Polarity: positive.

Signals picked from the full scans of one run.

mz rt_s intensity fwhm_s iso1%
114.957 338 4.6e1 24 -
207.156 338 7.0e1 4 -
186.975 339 8.9e1 5 -
637.279 339 4.7e1 4 -
912.372 339 4.4e1 4 43
229.139 339 4.2e1 4 -
777.338 340 1.5e2 4 50
777.332 340 1.4e2 4 51
513.127 340 7.1e1 3 -
554.149 340 4.0e1 4 -
526.215 341 8.8e1 4 -
621.291 341 7.8e1 3 -
592.178 341 4.6e1 3 -
615.160 341 8.7e1 3 -
139.989 341 6.5e1 3 -
100.960 341 4.7e1 8 -
545.207 341 4.5e1 2 -
457.203 342 2.0e2 4 -
443.043 342 5.5e1 3 -
128.952 342 4.2e1 34 -
207.065 342 9.6e1 5 -
113.964 342 7.8e1 119 -
809.325 343 1.7e2 3 51
186.981 346 6.8e1 3 -
178.990 346 6.2e1 57 -
130.967 346 4.7e1 18 -
513.126 347 1.2e2 3 22
139.989 347 7.0e1 6 -
397.106 347 5.1e1 5 -
439.194 347 1.6e2 3 29
191.142 347 1.5e2 3 -
457.203 347 1.4e2 4 -
421.185 347 5.9e1 3 -
758.285 347 5.8e1 4 -
322.985 347 4.5e1 4 -
171.147 348 6.2e1 4 -
530.252 349 8.6e1 5 -
515.136 350 7.2e1 7 -
161.097 350 5.9e1 3 -
149.930 350 5.1e1 6 -
459.219 351 1.1e2 3 -
585.268 351 1.2e2 3 -
679.262 351 7.7e1 6 -
211.171 351 5.3e1 4 -
663.266 352 6.4e1 16 42
757.275 352 4.6e1 4 -
742.315 352 1.4e2 5 -
830.206 352 9.5e1 6 -
844.203 352 7.8e1 4 -
771.259 352 6.9e1 4 -
882.204 352 4.4e1 5 -
838.232 353 1.8e2 5 44
762.757 353 1.6e2 4 -
767.276 353 1.4e2 5 -
792.226 353 1.4e2 5 65
1525.537 353 1.3e2 3 83
395.104 353 1.2e2 5 -
862.192 353 1.1e2 5 83
831.222 353 9.4e1 4 -
771.269 353 9.2e1 4 -
791.232 353 8.8e1 4 -
762.255 353 8.4e1 5 -
719.275 353 8.3e1 5 -
716.253 353 8.0e1 3 -
826.211 353 7.8e1 6 74
393.105 353 7.6e1 4 68
769.762 353 7.2e1 3 60
858.195 353 7.2e1 3 -
1130.914 353 6.5e1 3 98
825.205 353 4.6e1 4 -
780.258 353 4.5e1 4 -
817.223 353 4.4e1 5 -
737.714 353 1.3e2 5 -
864.189 353 1.2e2 4 46
702.267 353 1.2e2 5 47
718.263 353 1.1e2 5 63
647.268 353 1.0e2 4 -
194.053 353 9.7e1 5 -
861.191 353 9.3e1 5 -
772.257 353 8.2e1 3 53
1470.597 353 8.2e1 3 -
842.210 353 7.7e1 5 -
789.223 353 7.6e1 6 -
760.764 353 7.5e1 3 114
1524.533 353 7.4e1 3 -
1496.580 353 6.9e1 3 -
1501.068 353 6.8e1 3 -
1503.590 353 6.1e1 2 -
755.268 353 5.8e1 5 -
1498.524 353 5.8e1 3 -
1478.622 353 5.7e1 3 -
730.252 353 5.3e1 3 -
836.230 353 5.0e1 7 -
806.238 353 4.6e1 4 -
399.606 353 4.5e1 6 -
700.259 353 4.0e1 5 -
828.207 354 1.3e2 5 58
722.292 354 1.0e2 4 44
748.262 354 1.0e2 3 -
709.297 354 9.6e1 5 -
